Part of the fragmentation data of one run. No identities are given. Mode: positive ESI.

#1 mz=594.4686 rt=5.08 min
- 594.4671; I=100.0
- 487.0681; I=15.0
- 100.1138; I=14.2
- 88.1133; I=5.6
- 549.4354; I=5.6
- 371.0870; I=3.1
- 487.0434; I=2.7
- 419.3587; I=1.6
- 59.0606; I=0.6

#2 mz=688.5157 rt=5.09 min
- 688.5244; I=100.0
- 503.3055; I=13.6
- 630.4562; I=9.2
- 133.0837; I=4.2
- 653.4645; I=4.0
- 177.1113; I=2.8
- 184.0719; I=2.7
- 628.3063; I=2.2
- 671.3018; I=2.0
- 571.3645; I=1.8
- 337.2712; I=1.6
- 483.3675; I=1.5
- 369.3529; I=1.1
- 671.4810; I=1.0

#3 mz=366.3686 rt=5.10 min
- 279.0935; I=100.0
- 88.1146; I=52.4
- 284.2949; I=41.2
- 201.0483; I=15.3
- 349.2817; I=10.5
- 223.1112; I=8.4
- 181.0593; I=4.7
- 279.1837; I=3.1

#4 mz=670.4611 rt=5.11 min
- 653.4441; I=100.0
- 670.4569; I=77.1
- 653.4706; I=67.0
- 519.3611; I=66.1
- 385.2940; I=51.3
- 501.3512; I=36.9
- 119.0843; I=23.8
- 635.5220; I=19.8
- 653.3781; I=17.9
- 635.4610; I=15.4
- 519.3820; I=13.9
- 133.0983; I=13.6
- 617.5048; I=10.9
- 239.2464; I=9.5

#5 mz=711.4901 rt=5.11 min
- 59.0625; I=100.0
- 88.1107; I=67.3
- 670.2404; I=34.2
- 652.4517; I=33.7
- 709.1397; I=17.6

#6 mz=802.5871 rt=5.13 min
- 802.5826; I=100.0
- 784.5791; I=83.3
- 184.0731; I=33.9

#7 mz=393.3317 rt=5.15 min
- 150.0262; I=100.0
- 149.0232; I=88.6
- 151.0283; I=51.7
- 393.3312; I=47.7
- 168.0362; I=18.1
- 281.1644; I=12.2
- 167.0326; I=9.3
- 169.0392; I=8.6
- 71.0857; I=5.1
- 280.1621; I=4.9
- 262.1505; I=4.6
- 121.0271; I=3.4
- 272.9379; I=3.2

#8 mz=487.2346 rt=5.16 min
- 417.1572; I=100.0
- 487.2363; I=51.6
- 147.0213; I=8.7
- 361.0982; I=8.5
- 305.0302; I=4.5
- 445.3604; I=4.4
- 228.9984; I=4.4
- 165.0291; I=4.1
- 210.9895; I=3.9

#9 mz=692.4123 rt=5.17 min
- 632.1771; I=100.0
- 634.4898; I=72.3
- 282.2809; I=44.5
- 581.2106; I=42.6
- 88.1118; I=30.5
- 88.1204; I=16.6
- 675.4496; I=11.5
- 639.4976; I=11.2
- 617.1705; I=11.0
- 414.2669; I=9.0

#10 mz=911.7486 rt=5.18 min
- 599.4335; I=100.0
- 911.7452; I=96.8
- 894.7135; I=36.4
- 233.1747; I=7.9
- 291.2155; I=6.7
- 407.3007; I=5.9
- 175.1321; I=5.0
- 349.2632; I=4.3
- 117.0924; I=3.9
- 853.5800; I=3.6

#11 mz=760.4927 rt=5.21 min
- 184.0742; I=100.0
- 702.5621; I=86.9
- 700.4974; I=11.7
- 59.0645; I=10.8
- 701.4866; I=9.4
- 370.3039; I=5.4
- 565.4073; I=5.3
- 723.5363; I=4.8
- 185.0737; I=4.4
- 125.0003; I=3.6
- 701.5512; I=3.5
- 667.2258; I=3.4
- 601.5152; I=3.3

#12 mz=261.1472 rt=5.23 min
- 201.0958; I=100.0
- 219.0571; I=55.7
- 219.1610; I=55.7
- 98.9774; I=54.8
- 160.0413; I=35.7
- 141.0397; I=33.5
- 201.1098; I=26.7
- 200.0524; I=26.6
- 83.0022; I=25.7
- 159.0527; I=23.7
- 143.0541; I=22.5
- 88.1144; I=22.1
- 96.9578; I=18.5

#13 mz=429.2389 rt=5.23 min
- 429.2420; I=100.0
- 165.0913; I=69.4
- 205.1207; I=5.3
- 163.1124; I=3.0
- 88.1136; I=2.7
- 102.1286; I=2.4

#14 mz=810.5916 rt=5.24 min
- 810.5932; I=100.0
- 184.0725; I=14.8
- 725.5419; I=4.3
- 752.5209; I=1.9
- 793.5273; I=1.4
- 624.5107; I=1.1
- 751.4499; I=0.9
- 792.5841; I=0.8

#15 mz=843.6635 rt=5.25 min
- 559.3839; I=100.0
- 843.6631; I=95.6
- 826.6352; I=59.9
- 184.0728; I=28.2
- 739.5023; I=27.0
- 723.5405; I=16.2
- 503.2913; I=15.4
- 825.5771; I=14.4
- 447.2585; I=8.9
- 783.5507; I=7.3
- 808.5219; I=6.6
- 664.4545; I=4.7
- 781.5089; I=4.3
- 807.5685; I=4.3

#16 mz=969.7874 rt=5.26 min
- 969.7876; I=100.0
- 657.4756; I=86.5
- 952.7621; I=29.1
- 175.1326; I=5.2
- 233.1751; I=4.9
- 291.2165; I=3.5
- 349.2563; I=2.7
- 407.3013; I=2.6

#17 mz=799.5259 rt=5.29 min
- 799.5244; I=100.0
- 515.3564; I=18.4
- 391.2831; I=17.0
- 392.2867; I=15.8
- 782.6101; I=14.6
- 149.0223; I=6.1
- 219.1741; I=3.2
- 403.2298; I=3.2
- 217.1577; I=2.7
- 279.1592; I=2.1
- 184.0714; I=2.1
- 650.4290; I=2.1
- 444.2229; I=1.9
- 680.4304; I=1.7

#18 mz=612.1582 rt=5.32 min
- 612.1627; I=100.0
- 281.0514; I=93.0
- 355.0692; I=85.8
- 297.0827; I=50.6
- 223.0629; I=30.8
- 595.1342; I=25.7
- 207.0316; I=15.8
- 595.3243; I=12.8
- 371.1003; I=11.9
- 267.0050; I=5.6
- 265.0210; I=4.7
- 373.0721; I=4.0
- 373.0875; I=3.9
- 299.0564; I=3.7

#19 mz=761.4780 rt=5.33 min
- 761.4816; I=100.0
- 219.1744; I=58.6
- 688.3895; I=28.3
- 620.4976; I=24.2
- 184.0728; I=16.9
- 632.3306; I=15.2
- 744.4901; I=12.1
- 744.4579; I=7.4
- 575.4997; I=5.8
- 575.5178; I=5.8
- 396.2935; I=5.3
- 632.3648; I=4.8
- 520.2068; I=4.7
- 339.2891; I=3.5

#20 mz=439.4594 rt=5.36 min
- 88.1137; I=100.0
- 439.4598; I=76.9
- 352.3635; I=17.9
- 100.1127; I=13.2
- 352.3478; I=8.1
- 240.1548; I=7.5
- 422.3546; I=6.0
- 102.1330; I=5.2
- 239.1499; I=4.5

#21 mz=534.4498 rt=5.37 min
- 534.4526; I=100.0
- 88.1139; I=57.5
- 439.1350; I=4.1
- 397.0352; I=3.2
- 106.0883; I=3.1
- 517.4054; I=3.1
- 102.1300; I=3.1
- 88.0798; I=2.7
- 165.0883; I=2.2
- 517.2270; I=2.1
- 516.4890; I=2.1
- 493.2297; I=2.0

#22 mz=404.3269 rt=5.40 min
- 404.3298; I=100.0
- 88.1110; I=41.3
- 321.2254; I=15.1
- 281.9833; I=14.2
- 321.1862; I=11.3
- 321.1609; I=11.3
- 369.2537; I=8.1
- 297.0919; I=3.6

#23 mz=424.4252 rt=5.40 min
- 239.1498; I=100.0
- 424.4279; I=48.0
- 59.0633; I=38.9
- 407.3332; I=31.9
- 364.2557; I=16.4
- 89.0610; I=13.3
- 177.1052; I=12.6
- 133.0876; I=12.6
- 325.2867; I=8.0
- 407.3833; I=5.4
- 151.0936; I=4.4
- 195.1284; I=3.7
- 325.1807; I=3.2
- 304.0042; I=3.1

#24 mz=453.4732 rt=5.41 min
- 435.3775; I=100.0
- 187.0343; I=59.6
- 88.1119; I=34.3
- 102.1295; I=26.4
- 352.3559; I=14.0
- 417.3669; I=13.0
- 451.9596; I=10.8
- 239.1502; I=7.9
- 420.3655; I=7.0
- 407.3425; I=6.9
- 407.3738; I=6.9
- 206.1262; I=4.9
- 170.0920; I=4.4
- 436.3681; I=3.5

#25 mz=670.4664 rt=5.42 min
- 653.4380; I=100.0
- 670.4625; I=58.7
- 119.0861; I=20.7
- 519.3702; I=5.6
- 533.3798; I=4.2
- 385.2953; I=3.6
- 413.3236; I=3.3

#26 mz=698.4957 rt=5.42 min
- 698.4940; I=100.0
- 653.4357; I=30.4
- 119.0863; I=10.9
- 533.3868; I=8.5
- 638.2722; I=6.3
- 663.4994; I=3.9
- 519.3603; I=2.9
- 413.3150; I=2.5
- 638.1723; I=2.5
- 638.2579; I=2.5
- 681.4769; I=1.3
- 653.4869; I=1.3
- 133.0667; I=1.2
- 515.3859; I=1.1

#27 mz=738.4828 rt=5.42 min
- 738.4861; I=100.0
- 88.1128; I=10.0
- 348.3332; I=4.8
- 184.0732; I=3.8
- 118.1204; I=1.7
- 721.3958; I=1.4
- 297.2841; I=1.3
- 292.1245; I=0.9
- 721.4469; I=0.7
- 175.0984; I=0.7
- 597.4702; I=0.6
- 59.0635; I=0.6

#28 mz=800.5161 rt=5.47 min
- 800.5151; I=100.0
- 617.4528; I=10.7
- 741.4382; I=10.7
- 392.2878; I=2.1
- 742.5554; I=1.5
- 595.4744; I=1.3
- 391.2852; I=1.3
- 184.0733; I=1.2
- 393.2891; I=1.1
- 797.9717; I=1.0
- 149.0206; I=0.9
- 613.5034; I=0.7

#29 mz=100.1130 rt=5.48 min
- 55.0575; I=100.0
- 100.1141; I=82.1
- 83.0874; I=69.0

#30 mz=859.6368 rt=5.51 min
- 413.2634; I=100.0
- 859.6255; I=46.4
- 469.3286; I=35.1
- 777.5164; I=6.1
- 283.0256; I=3.8
- 801.5381; I=3.2

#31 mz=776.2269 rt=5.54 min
- 776.2236; I=100.0
- 717.4444; I=73.8
- 593.4523; I=68.4
- 371.0982; I=25.7
- 355.0711; I=24.8
- 445.1182; I=20.3
- 429.0879; I=12.6
- 503.1049; I=12.2
- 741.1916; I=11.5
- 281.0530; I=10.6
- 341.0178; I=9.6
- 297.0836; I=5.6
- 146.9842; I=4.5
- 266.9985; I=4.2

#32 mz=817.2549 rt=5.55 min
- 730.5400; I=100.0
- 817.2511; I=66.3
- 219.1748; I=54.8
- 800.5212; I=52.2
- 179.1053; I=24.3
- 184.0724; I=20.2
- 688.3958; I=18.0
- 470.2244; I=17.1
- 744.4449; I=10.3
- 632.3445; I=9.0
- 752.5258; I=8.1
- 318.1777; I=7.4
- 776.5197; I=6.7
- 59.0628; I=6.6

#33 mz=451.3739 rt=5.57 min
- 451.3771; I=100.0
- 409.3319; I=24.9
- 352.3553; I=16.7
- 321.2412; I=10.7
- 165.0912; I=10.3
- 59.0641; I=9.1
- 177.0907; I=8.8
- 373.3138; I=7.6
- 391.3080; I=6.3
- 151.0761; I=6.0
- 391.3258; I=6.0
- 191.1083; I=5.7
- 233.1528; I=5.3
- 265.1797; I=4.6

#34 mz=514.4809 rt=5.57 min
- 514.4811; I=100.0
- 88.1135; I=80.6
- 413.2742; I=11.9
- 100.1144; I=7.4
- 497.3591; I=5.7
- 329.2020; I=5.3
- 415.1987; I=3.5
- 281.1281; I=3.2

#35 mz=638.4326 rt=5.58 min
- 621.3097; I=100.0
- 638.4323; I=58.4
- 509.1848; I=21.4
- 565.2474; I=15.6
- 88.1133; I=11.7
- 453.1199; I=5.0
- 335.1797; I=3.5
- 279.1146; I=3.4

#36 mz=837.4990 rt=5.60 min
- 837.4974; I=100.0
- 752.5187; I=53.9
- 577.5176; I=35.1
- 693.4434; I=9.7
- 569.4553; I=4.1
- 779.5490; I=3.4
- 165.0901; I=2.8
- 429.3763; I=2.7

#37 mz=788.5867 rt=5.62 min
- 730.5349; I=100.0
- 788.5855; I=59.3
- 184.0722; I=15.8

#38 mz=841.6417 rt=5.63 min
- 754.5337; I=100.0
- 184.0719; I=12.5
- 783.5667; I=7.1

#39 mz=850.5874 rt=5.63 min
- 850.5797; I=100.0
- 790.5292; I=23.8
- 832.5870; I=11.3
- 792.5509; I=9.2
- 184.0733; I=8.0
- 768.4811; I=2.0
- 791.4618; I=1.8
- 219.1771; I=1.4
- 752.5279; I=1.4
- 667.4759; I=1.3
- 667.5951; I=1.2
- 790.4498; I=1.1
- 763.6177; I=1.1
- 847.8735; I=1.0

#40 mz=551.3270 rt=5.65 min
- 551.3248; I=100.0
- 439.1991; I=79.5
- 495.2627; I=48.4
- 383.1402; I=30.4
- 327.0780; I=15.1

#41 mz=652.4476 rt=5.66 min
- 652.4504; I=100.0
- 102.1283; I=23.2
- 635.3704; I=17.0
- 617.5196; I=14.0
- 261.1118; I=6.1
- 635.3445; I=5.1
- 337.2752; I=3.4
- 267.2736; I=2.0
- 253.0959; I=2.0
- 88.1159; I=2.0
- 317.2436; I=1.5
- 121.1058; I=1.4
- 172.1231; I=1.1

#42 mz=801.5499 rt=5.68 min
- 219.1740; I=100.0
- 801.5471; I=55.9
- 784.5209; I=42.3
- 728.4607; I=12.2
- 203.1432; I=10.3
- 220.1441; I=5.1
- 798.9876; I=3.3
- 672.3962; I=3.1

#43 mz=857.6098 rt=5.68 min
- 756.5511; I=100.0
- 184.0734; I=25.0
- 185.0757; I=5.1
- 74.0982; I=3.1

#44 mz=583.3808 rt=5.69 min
- 219.1751; I=100.0
- 583.3865; I=66.6
- 238.0806; I=10.6
- 534.1548; I=8.5
- 566.3664; I=8.1
- 237.0777; I=5.9
- 203.1411; I=3.5
- 565.3182; I=3.1
- 238.0937; I=3.0

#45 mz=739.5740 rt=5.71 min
- 739.5652; I=100.0
- 556.5031; I=19.1
- 680.4967; I=12.4
- 184.0736; I=2.2
- 146.9827; I=1.2
- 737.2134; I=1.1
- 598.4913; I=0.9
- 534.5206; I=0.7

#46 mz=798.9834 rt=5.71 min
- 391.2864; I=100.0
- 149.0234; I=37.8
- 184.0723; I=26.5
- 261.1491; I=9.0
- 595.4661; I=6.8
- 86.1009; I=3.9

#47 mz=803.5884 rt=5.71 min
- 219.1745; I=100.0
- 220.1778; I=79.4
- 786.5304; I=33.8
- 221.1807; I=21.3
- 744.4592; I=15.0
- 620.4714; I=12.4
- 413.2664; I=6.1
- 730.4700; I=4.3

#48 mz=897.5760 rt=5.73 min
- 810.5787; I=100.0
- 780.5743; I=74.9
- 114.0659; I=68.2
- 184.0724; I=66.1
- 810.6198; I=63.6
- 780.5255; I=49.9
- 781.5554; I=37.5
- 114.0960; I=35.0
- 185.0760; I=30.4
- 803.5433; I=25.3
- 837.5454; I=17.3
- 810.6370; I=17.0
- 219.1721; I=8.8
- 756.4668; I=8.2

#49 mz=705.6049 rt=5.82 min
- 184.0735; I=100.0
- 185.0761; I=35.6
- 186.0777; I=15.4
- 687.5698; I=4.9

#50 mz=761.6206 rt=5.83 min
- 703.5712; I=100.0
- 184.0731; I=28.4

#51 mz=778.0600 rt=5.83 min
- 184.0721; I=100.0
- 756.5495; I=99.9
- 726.5524; I=83.6
- 757.5539; I=83.6
- 595.4637; I=53.4
- 758.5544; I=43.3
- 727.5631; I=36.3
- 725.5583; I=34.8
- 778.0612; I=28.2
- 185.0736; I=16.0
- 719.4606; I=15.1
- 666.4797; I=14.1
- 758.5915; I=12.1
- 669.4752; I=11.6

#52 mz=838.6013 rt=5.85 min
- 780.5506; I=100.0
- 838.6033; I=20.3
- 184.0729; I=11.6

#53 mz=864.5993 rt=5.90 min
- 806.5641; I=100.0
- 864.6045; I=34.8
- 184.0726; I=11.2

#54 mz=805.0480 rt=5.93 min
- 621.4810; I=100.0
- 745.4719; I=92.9
- 805.0442; I=18.3
- 599.5024; I=15.8
- 746.4773; I=13.8
- 622.4843; I=11.7
- 184.0722; I=10.6
- 146.9816; I=8.3
- 803.5352; I=5.9
- 781.5489; I=3.2

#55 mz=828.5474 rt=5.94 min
- 828.5469; I=100.0
- 769.4743; I=16.4
- 645.4824; I=15.0
- 623.4988; I=1.1
- 146.9818; I=0.6
- 770.5587; I=0.5

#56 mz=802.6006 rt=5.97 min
- 743.4583; I=100.0
- 619.4676; I=90.3
- 744.5503; I=55.3
- 184.0728; I=10.4
- 219.1734; I=9.0
- 597.4849; I=8.0
- 146.9817; I=3.7
- 220.1770; I=3.4
- 799.9750; I=3.2

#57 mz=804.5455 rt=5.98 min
- 804.5450; I=100.0
- 745.4733; I=20.2
- 621.4812; I=15.1
- 599.4998; I=3.7
- 146.9815; I=1.7
- 184.0726; I=1.1
- 801.9728; I=1.1

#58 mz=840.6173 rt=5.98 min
- 782.5662; I=100.0
- 184.0729; I=21.8

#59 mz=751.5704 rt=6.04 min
- 751.5677; I=100.0
- 692.4973; I=17.0
- 568.5056; I=11.8
- 476.3087; I=2.1
- 579.5437; I=1.8
- 478.3250; I=0.8
- 549.4614; I=0.6
- 733.5812; I=0.6
- 711.4429; I=0.6
- 579.5189; I=0.5

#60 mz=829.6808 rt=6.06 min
- 770.4809; I=100.0
- 646.4882; I=81.1
- 645.4818; I=15.0
- 769.4775; I=8.2
- 624.5051; I=7.7
- 771.5707; I=5.4
- 184.0735; I=3.7
- 146.9812; I=3.0

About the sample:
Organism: Rattus norvegicus
Treatment: untrained control
Material: plasma
Sex: Female
Method: RP LC-QTOF
Strain: high responder to training (HRT)
Time: 106 week of age
Dataset: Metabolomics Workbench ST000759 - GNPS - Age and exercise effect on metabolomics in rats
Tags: Metabolomics Workbench, ST000759, MS analysis
MassIVE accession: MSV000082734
